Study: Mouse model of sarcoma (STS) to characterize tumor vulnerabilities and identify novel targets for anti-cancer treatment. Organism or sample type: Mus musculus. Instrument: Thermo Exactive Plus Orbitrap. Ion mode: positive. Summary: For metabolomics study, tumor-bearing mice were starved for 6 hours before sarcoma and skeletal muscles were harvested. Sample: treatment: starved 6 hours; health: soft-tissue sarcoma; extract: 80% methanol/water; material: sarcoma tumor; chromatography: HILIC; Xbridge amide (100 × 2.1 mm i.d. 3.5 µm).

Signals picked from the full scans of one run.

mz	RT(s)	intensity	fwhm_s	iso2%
143.082	498	6.1e4	10	-
160.046	498	4.9e4	8	-
197.104	498	4.7e4	6	-
192.160	498	4.0e4	14	-
128.082	498	3.4e4	11	-
213.160	498	3.4e4	12	-
279.160	498	3.1e4	18	-
735.572	498	2.8e4	14	-
154.942	498	2.7e4	10	-
300.175	500	2.0e5	11	-
150.090	500	1.4e5	9	-
126.091	500	6.1e4	5	-
85.076	500	2.8e4	22	-
110.075	500	2.8e4	10	-
260.197	501	1.5e5	14	-
143.118	501	6.2e4	8	-
475.203	502	5.3e5	6	-
93.045	502	5.3e5	6	-
238.100	502	2.6e5	5	-
309.104	502	2.0e5	7	-
82.052	502	1.9e5	8	-
325.083	502	1.8e5	5	-
192.077	502	1.6e5	7	-
111.068	502	1.5e5	5	-
157.074	502	1.2e5	19	-
146.071	502	1.2e5	5	-
111.055	502	1.2e5	7	-
211.085	502	8.9e4	9	-
82.998	502	8.9e4	36	-
94.051	502	5.5e4	5	-
152.082	503	5.1e5	6	-
114.061	503	4.8e5	6	-
83.060	503	4.7e5	6	-
253.096	503	3.9e5	7	-
138.066	503	2.5e5	6	-
336.140	503	1.5e5	9	-
81.043	503	5.4e4	9	-
194.092	504	4.9e5	7	-
489.220	504	4.5e5	6	-
245.106	504	3.7e5	7	-
180.114	504	2.3e5	7	-
152.566	504	2.2e5	5	-
166.097	504	1.3e5	7	-
179.129	504	1.2e5	7	-
95.058	504	1.0e5	6	-
503.235	505	4.3e5	6	-
96.068	505	2.8e5	7	-
97.076	505	2.6e5	6	-
81.044	505	2.5e5	7	-
339.098	505	2.4e5	7	-
150.103	505	2.2e5	6	-
382.149	505	1.7e5	7	-
255.145	505	1.5e5	10	-
112.555	505	1.5e5	6	-
505.182	505	1.3e5	5	-
158.053	505	1.1e5	7	-
72.043	505	8.6e4	9	-
125.071	505	5.9e4	13	-
154.073	505	4.9e4	5	-
252.114	507	4.7e5	6	-
323.120	507	2.6e5	8	-
358.209	507	2.2e5	8	-
589.176	507	2.0e5	6	-
687.469	507	1.2e5	5	-
171.090	507	1.0e5	3	-
501.159	507	9.3e4	7	-
519.198	507	6.6e4	3	-
522.204	508	4.7e5	7	-
325.113	508	1.7e5	5	-
219.134	508	1.3e5	6	-
85.028	508	8.7e4	6	-
377.053	508	6.5e4	4	-
145.050	508	4.6e4	5	-
184.082	509	1.8e5	7	-
372.199	509	1.3e5	9	-
318.202	509	1.2e5	7	-
97.028	509	8.9e4	5	-
184.085	509	5.9e4	5	-
102.968	509	5.3e4	26	-
161.572	509	4.4e4	11	-
184.060	509	3.3e4	5	-
274.187	510	3.3e5	7	-
348.071	510	2.1e5	25	-
184.065	510	1.7e5	7	-
125.025	510	1.5e5	12	-
241.032	510	1.3e5	10	-
189.135	510	1.2e5	9	-
252.144	510	1.2e5	8	-
482.198	510	1.1e5	6	-
243.027	510	1.0e5	21	-
236.150	510	9.7e4	8	-
127.039	510	9.4e4	24	-
261.156	510	8.4e4	5	-
367.140	510	8.2e4	7	-
285.094	510	8.1e4	7	-
314.208	510	8.0e4	6	-
139.098	510	7.8e4	6	-
225.016	510	7.5e4	21	-
259.114	510	6.4e4	5	-
184.090	510	6.3e4	6	-
734.569	510	5.2e4	5	-
160.097	510	5.1e4	8	-
327.008	510	4.8e4	26	-
207.059	510	4.7e4	8	-
141.005	510	4.2e4	26	-
313.144	510	4.2e4	27	-
142.134	510	4.2e4	9	-
761.586	510	4.0e4	6	-
165.114	510	3.3e4	24	-
143.118	510	3.2e4	8	-
299.208	510	3.0e4	6	-
427.096	510	2.7e4	12	-
130.098	511	3.7e5	27	-
127.098	511	1.8e5	25	-
84.081	511	1.7e5	27	-
276.167	511	1.3e5	5	-
101.071	511	1.3e5	27	-
82.014	511	1.1e5	27	-
133.074	511	1.1e5	9	-
174.088	511	1.0e5	8	-
150.078	511	9.5e4	6	-
243.074	511	7.8e4	22	-
127.123	511	7.6e4	26	-
164.128	511	7.3e4	8	-
235.170	511	6.2e4	29	-
235.635	511	6.1e4	4	-
195.122	511	5.9e4	24	-
128.046	511	5.6e4	48	-
177.958	511	5.5e4	22	-
261.037	511	5.3e4	24	-
148.061	511	5.2e4	25	-
173.021	511	4.8e4	24	-
748.298	511	4.1e4	5	-
146.118	511	3.7e4	26	-
161.980	511	3.6e4	8	-
176.103	511	3.0e4	9	-
184.087	511	2.8e4	11	-
354.285	511	2.6e4	25	-
158.071	511	2.6e4	25	-
221.020	511	2.5e4	25	-
146.093	511	2.5e4	23	-
76.039	511	2.2e4	21	-
289.162	511	2.1e4	7	-
94.045	511	2.0e4	23	-
205.119	513	4.5e5	8	-
223.075	513	1.0e5	11	-
138.068	513	8.1e4	8	-
422.225	513	4.3e4	7	-
115.070	513	4.1e4	27	-
192.160	513	3.5e4	26	-
90.091	513	3.1e4	21	-
89.079	513	2.8e4	26	-
102.066	513	2.6e4	27	-
143.995	513	2.4e4	24	-
197.104	513	2.3e4	7	-
307.084	513	2.2e4	18	-
158.081	513	2.1e4	21	-
248.160	514	6.2e4	8	-
164.009	514	5.7e4	22	-
846.872	514	4.9e4	9	-
848.369	514	4.2e4	7	-
100.112	514	3.8e4	26	-
852.434	514	3.5e4	8	-
166.055	514	3.5e4	24	-
846.586	514	3.4e4	8	-
848.439	514	2.8e4	14	-
371.037	514	2.8e4	21	-
178.036	514	2.7e4	26	-
147.064	514	2.5e4	26	-
144.138	514	2.3e4	24	-
122.081	515	3.3e5	13	-
246.181	515	2.4e5	11	-
276.156	515	1.3e5	9	-
852.078	515	4.5e4	10	-
852.220	515	4.0e4	6	-
852.363	515	4.0e4	7	-
849.510	515	3.6e4	11	-
304.162	515	3.5e4	6	-
846.655	515	3.3e4	11	-
851.010	515	3.1e4	11	-
99.531	515	2.1e4	20	-
333.177	515	2.0e4	8	-
262.140	517	1.3e5	11	-
375.224	517	8.4e4	8	-
129.102	517	5.4e4	13	-
188.116	517	5.3e4	6	-
852.294	517	4.5e4	8	-
849.726	517	3.6e4	9	-
852.150	517	3.0e4	10	-
260.186	517	2.5e4	21	-
262.151	518	2.1e5	9	-
400.145	518	1.0e5	7	-
179.991	518	5.7e4	24	-
849.580	518	4.3e4	10	-
853.934	518	3.3e4	11	-
154.942	518	3.1e4	24	-
290.146	518	3.1e4	13	-
319.162	518	2.4e4	15	-
484.277	520	1.2e5	7	-
234.145	520	1.1e5	7	-
148.097	520	9.5e4	13	-
849.437	520	3.3e4	10	-
183.062	520	3.0e4	23	-
795.405	520	3.0e4	11	-
136.048	520	2.5e4	21	-
181.029	521	1.5e5	27	-
101.008	521	1.2e5	27	-
684.256	521	1.2e5	7	-
85.029	521	6.0e4	9	-
97.029	521	5.9e4	9	-
303.178	521	5.6e4	7	-
667.230	521	4.7e4	7	-
325.113	521	4.4e4	6	-
689.211	521	4.1e4	6	-
203.007	521	3.7e4	22	-
145.109	521	3.6e4	15	-
191.626	521	3.5e4	7	-
218.109	521	3.2e4	7	-
145.050	521	2.7e4	9	-
850.937	521	2.7e4	14	-
187.001	521	2.5e4	23	-
279.160	521	2.4e4	24	-
103.006	521	2.2e4	24	-
399.347	521	2.2e4	24	-
852.647	521	2.0e4	9	-
160.108	522	2.2e5	9	-
275.172	522	1.2e5	7	-
167.049	522	1.1e5	26	-
143.082	522	5.7e4	22	-
86.060	522	4.8e4	26	-
117.102	522	3.3e4	24	-
260.172	522	3.0e4	6	-
102.055	522	3.0e4	26	-
302.208	522	2.5e4	17	-
118.091	522	2.2e4	16	-
131.118	524	1.8e5	13	-
154.045	524	4.1e4	24	-
329.006	524	3.9e4	29	-
449.226	524	3.6e4	7	-
156.072	524	3.2e4	13	-
177.007	524	3.0e4	23	-
118.083	524	2.6e4	15	-
161.030	524	2.2e4	26	-
132.102	525	4.7e5	18	-
114.091	525	3.4e5	64	-
225.117	525	1.4e5	9	-
276.167	525	4.9e4	7	-
155.975	525	4.0e4	21	-
172.153	525	3.3e4	25	-
176.023	525	3.1e4	20	-
278.695	525	2.9e4	13	-
74.071	525	2.7e4	24	-
158.013	527	5.3e5	24	-
123.055	527	3.9e5	41	-
243.176	527	2.6e5	15	-
136.062	527	2.4e5	16	-
143.036	527	1.9e5	26	-
178.059	527	1.4e5	20	-
152.048	527	1.3e5	25	-
112.087	527	1.2e5	26	-
100.024	527	1.2e5	21	15
142.948	527	9.7e4	17	-
128.954	527	7.8e4	15	-
104.071	527	7.7e4	24	-
123.040	527	7.6e4	25	-
104.992	527	7.1e4	24	-
212.140	527	6.7e4	12	-
100.076	527	5.9e4	27	-
140.068	527	5.7e4	23	-
112.051	527	4.1e4	24	-
175.119	527	4.1e4	12	-
76.076	527	3.9e4	15	-
283.019	527	3.8e4	21	-
85.076	527	3.3e4	26	-
141.051	527	3.3e4	21	-
145.076	527	3.3e4	24	-
156.070	527	3.2e4	20	-
151.097	527	3.0e4	24	-
156.084	527	2.9e4	19	-
97.040	527	2.7e4	24	-
154.059	527	2.7e4	22	-
262.907	527	2.5e4	10	-
118.082	527	2.4e4	17	-
101.060	527	2.1e4	23	-
72.081	528	3.4e5	13	-
128.071	528	3.0e5	15	-
246.156	528	1.7e5	6	-
106.086	528	1.1e5	9	-
89.107	528	7.1e4	13	-
97.991	528	7.0e4	25	-
130.087	528	5.5e4	24	-
132.072	528	5.3e4	13	-
195.968	528	4.0e4	23	-
336.129	528	2.8e4	6	-
200.023	528	2.6e4	23	-
144.982	528	2.2e4	10	-
96.044	528	2.1e4	24	-
116.986	530	3.3e5	23	-
160.046	530	1.6e5	20	13
194.033	530	1.2e5	14	-
232.124	530	9.1e4	7	-
119.019	530	9.0e4	21	-
134.997	530	6.1e4	19	-
202.056	530	2.8e4	21	-
180.904	530	2.6e4	13	-
118.035	530	2.5e4	17	-
94.929	531	3.2e5	4	-
120.102	531	1.9e5	17	-
179.040	531	2.0e4	17	-
124.024	533	4.5e5	5	-
78.956	533	2.0e5	7	-
170.033	533	1.5e5	8	-
144.928	533	1.2e5	7	-
196.878	533	1.1e5	7	-
298.993	533	6.6e4	7	-
158.922	533	3.8e4	6	-
152.022	533	3.3e4	7	-
84.911	534	3.9e5	4	-
162.900	534	2.7e5	6	-
259.985	534	2.0e5	7	-
276.832	534	1.8e5	5	-
158.040	534	1.3e5	6	-
252.919	534	1.2e5	6	-
298.814	534	1.2e5	5	-
279.086	534	1.0e5	6	-
157.046	534	9.1e4	7	-
296.066	534	7.2e4	7	-
179.982	534	6.9e4	7	-
233.079	534	5.1e4	6	-
200.912	534	4.8e4	5	-
250.808	535	3.2e5	7	-
232.842	535	3.2e5	5	-
98.923	535	2.2e5	20	-
316.786	535	2.1e5	5	-
317.042	535	1.3e5	6	-
306.775	535	1.1e5	5	-
376.789	535	1.0e5	6	-
217.939	535	9.8e4	8	-
234.840	535	8.6e4	5	-
396.791	535	6.6e4	7	-
336.915	535	6.3e4	6	-
196.953	535	6.0e4	6	-
336.949	535	3.9e4	5	-
429.241	535	3.5e4	24	-
294.930	536	5.1e5	20	-
332.817	536	4.4e5	18	-
630.782	536	4.0e5	15	59
374.810	536	4.0e5	5	-
214.850	536	3.8e5	20	-
356.855	536	3.7e5	15	-
138.920	536	3.3e5	19	-
570.763	536	3.3e5	16	-
526.774	536	3.2e5	15	-
276.851	536	2.9e5	16	-
446.762	536	2.3e5	14	-
532.807	536	2.2e5	15	-
310.829	536	2.0e5	15	-
348.785	536	2.0e5	16	-
510.742	536	1.8e5	6	-
357.963	536	1.7e5	19	-
276.868	536	1.7e5	15	-
414.763	536	1.6e5	6	-
456.831	536	1.2e5	14	-
376.807	536	1.1e5	16	-
470.864	536	1.0e5	14	-
512.740	536	9.6e4	16	-
350.783	536	8.4e4	15	-
138.932	536	8.3e4	16	-
180.878	536	7.7e4	7	-
98.926	536	7.3e4	7	-
222.824	536	7.0e4	18	-
572.742	536	6.5e4	5	-
553.917	536	5.3e4	7	-
335.878	536	5.0e4	13	-
530.770	536	4.6e4	14	-
320.877	538	5.2e5	12	-
532.826	538	4.7e5	12	-
376.929	538	4.2e5	15	-
86.909	538	3.9e5	7	-
373.833	538	3.8e5	14	-
416.855	538	3.7e5	10	-
416.895	538	3.5e5	10	-
514.873	538	3.4e5	10	-
454.833	538	3.3e5	13	-
806.673	538	3.1e5	12	-
408.806	538	2.3e5	14	-
722.727	538	1.9e5	12	-
626.749	538	1.9e5	14	-
748.763	538	1.8e5	12	-
670.734	538	1.7e5	12	-
490.884	538	1.3e5	13	-
358.814	538	1.2e5	14	-
319.883	538	1.2e5	12	-
334.914	538	1.2e5	10	-
136.922	538	1.2e5	14	-
255.894	538	1.2e5	19	-
805.673	538	1.2e5	12	-
474.907	538	1.1e5	13	-
750.762	538	1.1e5	10	-
534.825	538	1.0e5	10	-
